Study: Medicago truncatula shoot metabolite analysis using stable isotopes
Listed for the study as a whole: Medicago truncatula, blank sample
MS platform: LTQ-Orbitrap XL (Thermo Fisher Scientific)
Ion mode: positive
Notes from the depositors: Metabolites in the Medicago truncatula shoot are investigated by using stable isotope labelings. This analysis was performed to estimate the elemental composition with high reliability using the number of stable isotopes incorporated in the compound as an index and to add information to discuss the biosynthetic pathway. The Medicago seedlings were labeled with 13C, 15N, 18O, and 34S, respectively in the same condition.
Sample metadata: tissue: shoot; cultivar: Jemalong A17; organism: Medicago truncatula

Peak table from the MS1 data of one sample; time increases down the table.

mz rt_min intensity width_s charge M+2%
104.107 6.06 2.2e6 4 1 -
102.055 6.06 2.1e6 11 - -
149.064 6.06 1.7e6 6 1 -
258.110 6.06 1.2e6 6 1 -
280.114 6.06 1.0e6 6 1 -
263.087 6.06 8.1e5 7 1 -
134.081 6.08 4.7e6 7 1 -
262.103 6.10 2.3e6 9 1 -
102.055 6.10 1.4e6 7 - -
104.107 6.13 1.3e7 6 1 -
105.110 6.13 6.8e5 6 1 -
104.070 6.15 2.2e6 6 1 -
176.103 6.15 2.2e6 6 1 -
195.086 6.18 9.3e5 8 1 -
104.107 6.21 6.2e6 6 - -
102.055 6.21 1.2e6 33 - -
134.056 6.26 2.7e6 5 - -
117.029 6.26 1.1e6 10 1 -
304.161 6.26 9.0e5 6 1 -
309.115 6.31 1.1e6 13 1 -
177.062 6.34 4.7e7 10 1 1
353.116 6.34 1.4e7 8 1 2
134.056 6.34 7.0e6 10 1 1
178.065 6.34 2.1e6 10 1 -
529.171 6.34 2.1e6 8 1 3
705.225 6.34 1.6e6 8 1 -
215.018 6.37 3.1e6 13 1 7
199.044 6.37 1.6e6 13 1 -
375.098 6.37 1.2e6 11 1 -
191.102 6.39 1.3e6 8 1 -
121.072 6.39 9.1e5 5 - -
118.086 6.39 7.9e5 7 1 -
133.061 6.42 2.3e6 27 - -
519.178 6.48 7.9e6 10 1 3
861.294 6.51 2.1e6 7 1 9
475.177 6.51 2.1e6 15 1 4
145.049 6.51 7.1e5 7 1 -
159.051 6.54 5.4e6 5 1 1
325.113 6.54 3.9e6 10 1 2
343.123 6.54 2.7e6 10 1 2
702.266 6.54 1.8e6 10 1 6
685.240 6.54 1.2e6 9 1 6
1044.382 6.54 1.2e6 10 1 16
723.195 6.54 8.8e5 10 1 6
523.187 6.54 7.5e5 9 1 -
116.071 6.57 9.5e6 5 1 -
360.150 6.57 8.8e6 14 1 2
381.079 6.57 3.7e6 14 1 8
339.114 6.57 1.9e6 9 1 -
458.187 6.57 1.8e6 7 1 -
116.045 6.57 1.7e6 8 1 -
707.221 6.57 1.5e6 12 1 6
134.081 6.57 1.5e6 5 1 -
321.104 6.57 1.0e6 9 1 -
365.105 6.59 2.7e6 19 1 2
116.071 6.62 5.9e6 5 1 1
302.144 6.62 2.6e6 8 1 -
285.118 6.62 1.9e6 8 1 -
161.092 6.62 1.3e6 8 1 -
123.065 6.62 1.0e6 8 - -
323.074 6.62 9.9e5 8 1 8
307.100 6.65 8.4e5 8 1 -
222.097 6.68 9.0e5 8 1 -
315.128 6.70 1.5e6 8 1 -
337.110 6.70 8.0e5 8 1 -
332.155 6.70 7.5e5 8 1 -
353.084 6.70 6.9e5 8 1 -
335.064 6.73 7.0e5 8 - -
138.055 6.76 7.7e7 5 1 -
176.092 6.76 1.8e6 7 1 -
275.102 6.78 6.3e6 6 1 -
138.060 6.78 8.3e5 6 - -
138.049 6.78 7.8e5 6 - -
138.055 6.81 9.3e7 6 1 -
139.058 6.81 6.7e6 8 1 -
162.112 6.81 1.5e6 5 1 -
258.097 6.84 7.2e5 9 1 -
162.112 6.86 3.4e6 6 1 -
330.139 6.86 9.5e5 9 1 -
247.042 6.92 1.5e6 19 1 2
263.016 6.92 1.1e6 21 - -
191.066 6.92 9.8e5 8 1 -
198.087 6.92 9.0e5 5 1 -
130.086 6.92 8.7e5 6 - -
226.054 6.92 7.8e5 8 1 -
242.087 6.94 1.7e6 16 1 -
175.108 6.97 7.1e6 8 1 1
193.071 6.99 4.5e6 6 1 -
233.063 6.99 4.1e6 6 1 -
249.037 6.99 2.4e6 6 - -
228.108 6.99 2.3e6 6 1 -
459.102 6.99 1.2e6 6 - -
145.105 7.02 2.7e6 4 1 -
133.061 7.02 1.7e6 24 - -
344.155 7.02 1.2e6 6 1 -
144.102 7.04 6.9e7 6 1 -
287.196 7.04 1.4e7 6 1 -
316.160 7.04 3.4e6 7 1 -
299.133 7.04 2.8e6 7 1 -
137.081 7.04 2.1e6 7 1 -
242.123 7.04 2.0e6 6 - -
225.097 7.04 1.9e6 7 - -
321.115 7.04 1.8e6 6 1 -
330.139 7.04 1.1e6 7 - -
337.089 7.04 1.0e6 6 - -
247.079 7.04 8.2e5 7 - -
302.134 7.07 2.1e7 6 1 1
146.092 7.07 1.5e7 4 1 1
205.082 7.07 8.5e6 6 1 -
136.062 7.07 4.0e6 4 1 -
256.081 7.07 2.5e6 6 1 -
340.124 7.07 2.2e6 6 1 -
348.070 7.07 1.9e6 6 1 -
150.077 7.07 1.9e6 6 - -
160.072 7.07 1.8e6 6 - -
170.056 7.07 1.5e6 6 - -
219.061 7.07 1.4e6 6 - -
192.050 7.07 1.3e6 6 - -
217.129 7.07 1.2e6 4 - -
664.116 7.07 1.2e6 6 1 -
202.082 7.07 1.1e6 6 - -
163.060 7.07 8.3e5 9 - -
269.123 7.07 8.2e5 7 - -
464.187 7.07 7.9e5 6 1 -
263.098 7.07 7.5e5 6 - -
175.071 7.07 7.3e5 6 - -
204.087 7.07 7.3e5 6 - -
174.076 7.07 7.0e5 6 - -
244.093 7.07 7.0e5 6 - -
286.149 7.07 6.9e5 7 - -
144.102 7.09 2.5e7 9 1 1
332.134 7.09 8.1e6 9 1 2
130.086 7.09 3.6e6 4 1 -
289.187 7.09 2.1e6 6 1 -
273.192 7.09 1.5e6 6 1 -
130.097 7.09 1.4e6 6 - -
189.123 7.09 1.0e6 6 - -
309.079 7.09 8.1e5 6 - -
118.086 7.14 2.6e7 7 1 -
118.086 7.16 2.8e7 6 1 -
354.176 7.16 1.8e6 7 1 -
310.087 7.19 2.7e6 11 1 1
254.123 7.19 9.3e5 15 1 -
259.079 7.19 7.7e5 14 1 -
308.091 7.19 6.8e5 11 1 -
158.117 7.21 1.5e6 5 - -
158.117 7.32 3.7e6 17 1 -
133.061 7.49 8.3e5 20 - -
286.149 7.58 1.0e6 73 1 2
144.102 7.73 2.0e6 13 - -
144.102 7.88 1.5e6 7 - -
118.086 7.88 1.4e6 16 - -
291.105 7.91 1.0e6 76 1 2
152.054 8.00 8.9e5 13 1 1
118.086 8.03 1.4e6 13 - -
205.082 8.48 6.2e6 14 1 1
146.092 9.72 5.0e6 7 1 -
302.134 9.72 4.6e6 9 1 1
146.092 9.75 6.4e6 9 1 -
310.087 9.82 4.5e6 5 1 -
308.091 9.82 1.1e6 5 - -
348.070 9.82 9.8e5 7 - -
135.028 9.82 8.1e5 5 - -
286.150 9.82 7.0e5 7 1 -
152.054 9.84 4.5e6 7 1 1
254.123 9.84 1.7e6 7 1 -
259.079 9.84 1.5e6 9 1 -
237.097 9.84 9.6e5 7 - -
163.060 9.84 9.3e5 14 - -
228.075 9.90 7.3e5 23 2 -
215.016 9.97 1.7e6 10 1 -
210.061 9.97 1.5e6 12 1 -
261.094 10.20 1.1e6 16 1 1
239.112 10.20 1.0e6 12 1 1
256.139 10.20 9.6e5 14 1 2
205.082 10.40 1.3e7 11 1 1
332.134 10.58 4.2e6 13 1 1
130.050 10.77 8.7e5 11 1 -
145.049 10.83 1.3e6 13 1 -
209.102 10.86 3.7e6 7 1 1
231.084 10.93 8.5e6 15 1 1
436.170 10.93 6.0e6 11 2 -
226.128 10.93 5.3e6 15 1 1
332.123 10.93 3.5e6 15 2 -
439.178 10.93 2.9e6 15 1 2
163.060 10.93 2.4e6 7 1 10
228.075 10.93 1.9e6 19 2 -
540.217 10.93 1.6e6 11 2 -
163.060 10.99 2.3e6 17 1 11
145.049 10.99 1.3e6 11 - -
291.105 11.21 4.0e6 17 1 2
286.149 11.21 3.7e6 15 1 2
269.123 11.21 1.5e6 15 1 1
314.181 11.24 1.9e6 15 1 1
324.102 11.55 2.0e6 13 1 1
132.102 11.69 3.1e6 19 - -
221.092 11.79 1.1e6 8 1 1
312.129 11.79 7.5e5 10 1 -
284.124 11.79 7.2e5 8 1 -
132.102 11.89 1.4e7 10 1 1
388.181 11.92 1.2e6 8 1 -
316.087 12.16 3.3e6 7 2 -
315.089 12.16 1.2e6 7 2 -
631.166 12.16 6.7e5 7 1 -
132.102 12.20 4.9e6 11 - -
388.135 12.22 3.3e6 7 1 -
132.102 12.25 4.0e6 5 - -
182.081 12.25 3.0e6 7 1 -
241.154 12.28 7.1e5 35 1 -
132.102 12.35 1.7e7 8 1 1
132.102 12.42 2.3e7 10 1 -
132.102 12.49 4.8e6 8 - -
138.091 12.49 7.4e5 10 1 -
328.125 12.52 1.1e6 8 1 -
268.104 12.55 3.8e6 8 1 -
270.155 12.65 1.3e6 12 1 1
275.110 12.65 1.2e6 12 1 -
323.094 12.72 2.4e6 8 2 -
322.096 12.72 1.0e6 12 - -
284.099 12.89 7.5e5 8 1 -
253.128 12.93 1.5e6 10 1 -
221.092 13.19 3.4e6 9 1 -
418.134 13.19 2.0e6 7 1 2
203.081 13.19 1.0e6 9 1 -
306.100 13.31 3.2e7 7 1 4
287.110 13.54 1.1e6 10 1 -
245.099 13.60 2.0e6 10 1 1
242.091 13.60 1.6e6 8 2 -
353.146 13.60 1.3e6 8 2 -
223.117 13.60 9.5e5 10 1 -
464.201 13.60 9.4e5 8 2 -
240.144 13.60 7.2e5 10 1 -
151.549 13.60 7.1e5 10 2 -
160.554 13.60 6.8e5 10 2 -
163.060 13.63 6.8e5 14 1 -
342.140 13.70 2.6e6 12 1 1
253.128 13.92 7.7e5 15 1 -
275.110 13.92 6.7e5 20 1 -
322.113 14.31 2.7e6 10 1 1
327.068 14.31 8.0e5 12 1 -
279.091 14.37 7.5e5 10 1 -
308.134 14.41 1.7e6 10 1 2
313.089 14.41 1.3e6 10 1 -
319.136 14.68 1.0e6 20 1 -
416.213 14.71 7.6e5 11 1 -
120.081 14.75 1.3e7 7 1 -
167.090 14.75 9.1e6 9 1 -
564.265 14.75 2.2e6 7 1 -
166.086 14.78 8.7e7 11 1 -
120.081 14.78 1.1e7 9 1 -
323.087 14.78 8.9e5 12 1 -
488.167 14.78 7.3e5 9 1 -
460.181 14.81 4.6e6 9 1 2
312.129 14.86 5.2e6 8 1 2
317.084 14.86 1.9e6 10 1 2
355.150 14.86 1.5e6 10 1 -
467.187 14.86 1.3e6 8 1 -
200.092 14.98 2.6e6 8 1 -
355.150 15.18 2.6e6 11 1 -
221.092 15.18 9.2e5 5 - -
392.101 15.26 3.7e6 7 1 4
220.118 15.29 6.5e6 8 1 1
242.100 15.29 1.4e6 8 1 -
461.211 15.29 8.8e5 7 1 -
221.092 15.35 2.6e6 18 1 1
281.149 15.40 4.5e6 9 1 1
449.129 15.43 1.1e6 9 1 -
259.115 15.59 1.9e6 9 1 -
256.107 15.59 1.6e6 9 2 -
374.170 15.59 1.1e6 7 2 -
492.233 15.59 8.0e5 7 - -
408.129 15.65 4.7e6 10 1 1
392.101 15.81 4.2e7 8 1 5
319.136 15.81 3.8e6 10 1 1
314.181 15.81 2.2e6 10 1 1
342.212 15.81 1.9e6 10 1 1
158.081 15.84 1.9e6 10 1 1
158.081 15.89 1.9e6 16 1 1
332.134 15.92 1.2e6 9 1 -
356.155 16.14 7.8e5 11 1 -
326.145 16.21 1.1e6 8 1 -
353.144 16.21 1.1e6 13 1 -
342.176 16.50 2.5e6 10 1 2
347.131 16.50 1.7e6 10 1 -
300.093 16.67 1.1e6 10 1 -
355.113 16.70 1.4e6 8 1 -
353.134 16.74 1.2e6 10 1 -
228.050 16.77 1.2e6 10 1 -
388.124 16.77 7.1e5 10 1 -
326.144 16.89 8.6e6 9 1 2
331.100 16.89 3.7e6 11 1 2
194.549 16.89 1.3e6 11 2 -
634.255 16.89 1.3e6 7 1 5
639.211 16.89 1.2e6 7 1 6
291.107 16.89 1.1e6 9 1 -
231.050 16.89 9.8e5 9 1 -
328.091 16.89 9.2e5 7 2 -
356.155 17.05 8.1e5 9 1 -
345.131 17.21 4.4e6 9 1 -
209.140 17.21 1.6e6 7 1 -
189.074 17.21 8.2e5 4 1 -
549.221 17.23 1.4e6 7 1 -
231.170 17.26 1.1e6 7 1 -
206.095 17.26 6.9e5 7 1 -
205.097 17.28 8.7e7 9 1 1
188.071 17.28 2.2e7 7 1 1
409.187 17.28 6.5e6 7 1 2
189.074 17.28 2.6e6 6 1 -
569.271 17.31 5.0e6 6 1 4
601.260 17.31 7.8e5 8 1 -
382.207 17.33 1.4e6 8 1 -
387.163 17.33 8.1e5 8 1 -
353.134 17.45 8.4e5 11 1 -
277.166 17.51 4.3e6 9 1 -
369.166 17.54 7.0e5 10 1 -
303.203 17.54 6.8e5 8 1 -
186.956 17.61 7.5e5 8 - -
242.066 17.68 1.1e6 9 1 -
326.145 17.75 7.1e5 8 1 -
433.134 17.82 2.5e6 10 1 -
399.176 17.82 7.5e5 10 1 -
455.116 17.82 6.8e5 10 1 -
186.956 17.86 1.1e6 8 - -
342.176 17.89 6.9e5 11 1 -
345.115 18.03 9.0e5 10 1 -
340.160 18.06 2.4e6 10 1 1
319.151 18.06 1.6e6 10 1 -
307.176 18.06 7.0e5 10 1 -
433.134 18.06 6.9e5 8 1 -
312.165 18.20 1.9e6 10 1 -
317.120 18.20 1.2e6 10 1 -
295.139 18.20 9.6e5 10 1 -
439.157 18.34 8.0e5 8 1 -
399.165 18.34 6.9e5 8 1 -
422.238 18.38 1.3e6 8 1 -
887.243 18.45 3.1e6 8 1 10
236.044 18.45 1.7e6 11 2 -
882.288 18.45 9.8e5 8 1 11
478.192 18.45 8.1e5 9 1 -
433.134 18.48 5.1e7 8 1 3
340.160 18.48 1.1e7 9 1 2
455.116 18.48 1.0e7 9 1 2
662.287 18.48 3.7e6 8 1 5
865.261 18.48 2.2e6 8 1 11
127.039 18.48 1.6e6 8 1 -
397.108 18.48 1.4e6 9 2 -
772.288 18.48 1.1e6 6 1 9
558.171 18.48 7.6e5 6 2 -
345.116 18.50 3.1e6 11 1 2
155.154 18.50 1.6e6 5 1 -
667.242 18.50 1.6e6 8 1 6
249.061 18.50 1.3e6 11 1 -
201.557 18.50 7.9e5 11 2 -
439.217 18.58 3.6e6 9 1 -
461.199 18.58 7.4e5 9 1 -
216.087 18.62 1.3e6 9 1 -
277.166 18.68 5.0e6 10 1 -
261.144 18.99 7.8e6 9 1 1
205.082 18.99 3.6e6 9 1 1
283.126 18.99 2.3e6 9 1 1
364.124 19.11 3.4e6 8 1 2
369.079 19.11 1.4e6 8 1 -
374.145 19.18 1.2e6 8 1 -
324.105 19.29 1.3e6 10 1 -
302.123 19.32 2.8e6 10 1 -
319.150 19.32 8.1e5 10 1 -
406.207 19.35 1.4e6 10 1 -
227.128 19.38 1.2e6 10 1 -
411.163 19.38 9.4e5 10 1 -
434.202 19.45 1.1e6 8 1 -
435.186 19.49 7.8e5 16 1 -
230.102 19.49 6.9e5 10 1 -
437.144 19.52 7.5e5 10 1 -
307.092 19.56 3.6e6 11 1 1
683.292 19.56 1.1e6 8 1 7
209.154 19.62 6.0e6 9 1 1
406.244 19.62 4.2e6 9 1 1
411.199 19.62 1.8e6 7 1 -
227.164 19.62 1.0e6 9 1 -
389.217 19.62 8.2e5 7 1 -
234.599 19.62 7.0e5 9 2 -
420.763 19.65 7.6e5 9 2 -
345.144 19.65 6.8e5 7 1 -
340.160 19.68 1.5e6 11 1 -
345.116 19.68 7.5e5 11 1 -
387.201 19.74 7.0e6 9 1 1
225.148 19.74 2.4e6 9 1 -
409.183 19.74 1.6e6 9 1 -
207.138 19.74 7.7e5 9 1 -
347.167 19.93 3.9e6 10 1 1
342.212 19.93 2.1e6 10 1 -
370.243 19.93 1.8e6 10 1 -
607.129 20.11 1.2e6 8 1 5
508.239 20.11 1.2e6 11 1 -
335.134 20.18 9.7e5 11 1 -
528.234 20.40 1.1e6 14 1 4
345.144 20.50 5.1e6 10 1 1
363.155 20.50 1.1e6 10 1 -
385.137 20.50 7.8e5 10 1 -
414.197 20.56 2.4e6 9 1 -
